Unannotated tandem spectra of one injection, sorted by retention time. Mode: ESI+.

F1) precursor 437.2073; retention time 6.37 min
M/Z        RA [%]
=====================
297.064    100
409.186    41
241.001    35
353.127    34
315.071    29
195.012    26
427.069    25
271.083    21
279.056    17
283.085    16
371.004    15
259.011    13
149.024    12
298.065    11
204.018    10
251.073    10
371.136    9
410.194    9
301.141    8
261.046    8
389.023    8
265.076    8

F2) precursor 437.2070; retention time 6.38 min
M/Z        RA [%]
=====================
297.062    100
315.073    50
241.003    33
409.190    32
353.131    30
271.081    25
427.074    23
301.140    17
371.005    17
283.084    14
195.010    12
149.023    11
259.016    11
371.131    10
279.051    10
298.073    10
204.013    10
316.072    9
354.132    8
427.199    8
389.017    8
167.055    7

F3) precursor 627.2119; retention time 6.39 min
M/Z        RA [%]
=====================
301.139    100
302.140    15
349.059    12
350.064    3

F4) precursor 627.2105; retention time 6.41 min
M/Z        RA [%]
=====================
301.139    100
302.142    22
349.058    13
303.148    3
624.021    3

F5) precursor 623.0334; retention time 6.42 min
M/Z        RA [%]
=====================
540.006    100
623.033    94
301.141    38
477.990    38
558.020    36
475.993    27
393.968    21
455.983    18
415.970    15
413.976    15
331.955    11
541.013    11
416.957    10
327.082    9
351.943    7
478.985    7
349.055    7
353.958    6
269.933    6
559.028    5
329.956    5
287.948    5

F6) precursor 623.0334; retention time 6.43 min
M/Z        RA [%]
=====================
540.005    100
623.030    81
477.988    41
558.019    35
475.995    23
455.982    23
393.966    23
301.140    21
413.978    17
415.972    13
541.008    12
331.954    10
289.946    9
351.964    9
457.982    7
395.961    6
353.961    6
287.944    6
327.073    5
329.957    5
269.934    5
352.941    5

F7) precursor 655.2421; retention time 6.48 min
M/Z        RA [%]
=====================
301.138    100
377.089    16
375.256    15
302.145    12
378.099    9
135.004    6
343.218    5
301.056    5
331.231    5
537.201    4
302.074    4
205.095    4
331.196    4
327.072    4
377.196    4
158.973    4
185.078    4
378.268    4
195.086    4

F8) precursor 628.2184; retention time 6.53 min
M/Z        RA [%]
=====================
301.140    100
302.139    22
349.055    18
347.257    5
346.274    4
245.084    3

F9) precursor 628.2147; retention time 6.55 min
M/Z        RA [%]
=====================
301.140    100
302.144    21
349.051    11
350.071    6
303.149    6
346.260    4
301.059    3
347.276    3

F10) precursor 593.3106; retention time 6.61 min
M/Z        RA [%]
=====================
315.154    100
301.139    58
316.157    21
302.138    9
245.080    4

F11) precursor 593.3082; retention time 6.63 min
M/Z        RA [%]
=====================
315.158    100
301.140    64
316.160    23
302.141    10
245.073    8
259.099    4
301.072    4
184.072    3

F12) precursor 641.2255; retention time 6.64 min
M/Z        RA [%]
=====================
315.154    100
349.061    15
365.116    11
316.158    10
301.153    9
315.087    7
312.855    6
639.385    6
311.239    5
477.128    5
281.126    5
332.141    5
366.262    5
318.185    5
346.107    5
356.184    5
364.292    5
121.023    5

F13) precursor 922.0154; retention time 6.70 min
M/Z        RA [%]
=====================
301.140    100
922.011    38
302.136    18
644.016    6
303.148    3

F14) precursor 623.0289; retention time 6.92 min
M/Z        RA [%]
=====================
540.007    100
623.032    95
477.984    39
475.992    31
393.971    26
558.022    26
455.991    19
413.971    19
415.968    14
289.943    11
541.003    11
331.948    10
351.959    9
353.949    7
457.984    7
125.991    5
352.959    5
396.955    5
287.951    5
333.952    5
309.947    5
539.881    5

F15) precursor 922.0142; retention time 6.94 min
M/Z        RA [%]
=====================
301.139    100
922.023    64
301.085    17
302.146    12
302.111    8
99.078     8
236.927    8
135.009    7
184.065    6
349.049    6
404.236    6
821.764    6
204.141    5
350.138    5

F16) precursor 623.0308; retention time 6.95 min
M/Z        RA [%]
=====================
623.030    100
540.008    99
477.984    49
558.017    37
475.997    26
393.972    22
455.986    22
415.970    20
413.976    18
541.002    14
331.952    14
351.961    12
457.986    9
289.941    8
290.920    8
373.966    8
269.937    8
287.946    7
333.947    6
204.978    6
416.965    6
291.941    6

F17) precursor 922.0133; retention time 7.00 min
M/Z        RA [%]
=====================
301.139    100
922.027    41
302.140    16
644.018    10
135.005    7
343.166    5
303.206    4
337.284    4
270.974    4
302.098    4
137.038    4
784.412    4
301.074    3
839.419    3
431.201    3
203.978    3
268.959    3
301.048    3
303.112    3
480.164    3

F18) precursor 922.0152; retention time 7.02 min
M/Z        RA [%]
=====================
301.141    100
922.004    53
302.140    12
644.011    9
301.076    7
135.003    6
643.979    6
645.027    6
337.271    5
380.022    4

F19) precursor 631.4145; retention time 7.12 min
M/Z        RA [%]
=====================
301.141    100
302.137    16
299.192    11
336.220    8
531.247    7
349.066    6
301.077    5
335.209    5
613.435    5
143.088    5
282.232    5
350.063    5
353.209    5
629.469    5
184.154    5
254.873    5
370.364    5
202.085    5
354.198    5

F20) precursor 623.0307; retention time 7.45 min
M/Z        RA [%]
=====================
623.029    100
540.005    95
477.989    42
558.014    34
393.973    25
475.994    24
455.986    24
331.950    17
541.009    16
415.972    14
351.959    13
413.983    11
289.944    10
290.928    7
393.922    6
559.024    6
125.991    6
287.944    6
329.955    6
457.980    6
411.980    5
416.957    5

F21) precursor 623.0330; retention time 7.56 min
M/Z        RA [%]
=====================
540.006    100
623.030    87
477.991    31
558.014    31
455.989    20
475.991    19
415.971    18
393.968    17
413.969    13
541.014    12
331.945    12
351.955    11
478.987    9
289.946    8
457.980    8
291.933    6
309.955    6
269.939    6
265.945    5
332.941    5
290.927    5
393.884    5

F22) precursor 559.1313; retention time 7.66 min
M/Z        RA [%]
=====================
559.128    100
491.280    5
301.057    4
280.150    4
226.959    3
159.122    3
304.998    3

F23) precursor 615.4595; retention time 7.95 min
M/Z        RA [%]
=====================
615.454    100
335.211    39
613.491    8
207.098    7
613.362    7
126.050    6
317.210    6
599.404    6
336.198    5
597.478    5
177.126    5
216.905    5
598.432    5
123.076    5
158.963    5
464.811    5

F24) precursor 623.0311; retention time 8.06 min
M/Z        RA [%]
=====================
540.007    100
623.027    82
477.989    39
558.005    29
475.993    24
455.982    19
393.976    19
541.009    16
415.969    15
413.970    15
331.963    13
351.955    12
353.958    9
395.965    9
478.994    8
352.956    8
373.966    7
291.941    7
457.990    7
204.978    6
329.952    6
289.942    6

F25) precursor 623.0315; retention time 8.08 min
M/Z        RA [%]
=====================
540.003    100
623.030    82
558.020    49
477.982    43
413.978    25
415.972    20
541.008    19
475.998    19
455.981    18
393.977    18
331.954    17
351.957    14
333.951    12
457.989    11
415.944    9
559.027    9
309.958    8
268.991    7
414.966    6
291.945    6
520.000    6
393.942    6

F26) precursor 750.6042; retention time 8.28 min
M/Z        RA [%]
=====================
413.262    100
414.267    30
301.133    10
184.072    8
158.962    6
226.949    5
415.269    5
357.181    4
146.985    4
200.945    4
216.941    3
185.070    3
270.963    3

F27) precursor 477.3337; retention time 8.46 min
M/Z        RA [%]
=====================
477.335    100
134.999    13
216.916    7
184.880    5
420.258    5
303.192    5

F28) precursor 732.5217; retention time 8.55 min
M/Z        RA [%]
=====================
184.073    100
200.953    23
226.954    15
158.969    7
732.524    6
326.894    6
453.258    5
394.853    5
693.684    4
133.105    4
452.266    4
553.836    4
397.250    3
256.004    3
286.951    3
224.128    3
411.882    3
492.969    3

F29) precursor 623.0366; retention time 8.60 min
M/Z        RA [%]
=====================
540.010    100
623.031    89
558.018    38
475.996    30
477.989    26
540.996    21
393.974    20
331.956    17
455.982    17
415.967    13
413.974    12
289.943    11
351.956    11
158.961    9
226.952    9
269.942    9
477.907    8
353.963    8
478.988    8
619.480    7
311.944    7
168.000    7

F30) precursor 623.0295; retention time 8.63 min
M/Z        RA [%]
=====================
623.036    100
540.010    95
477.992    50
558.018    43
475.995    31
415.972    23
413.975    20
455.985    19
226.946    19
393.976    18
477.942    17
541.003    16
393.955    16
216.923    15
331.955    12
395.962    11
287.945    10
269.936    10
557.930    10
351.954    10
200.952    9
289.934    8

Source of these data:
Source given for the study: animalia
Acquired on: maXis
Preparation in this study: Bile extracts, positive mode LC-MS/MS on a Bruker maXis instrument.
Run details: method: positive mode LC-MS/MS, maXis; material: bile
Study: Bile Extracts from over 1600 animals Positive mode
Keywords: Bile Acids, Animals, Bile Salts
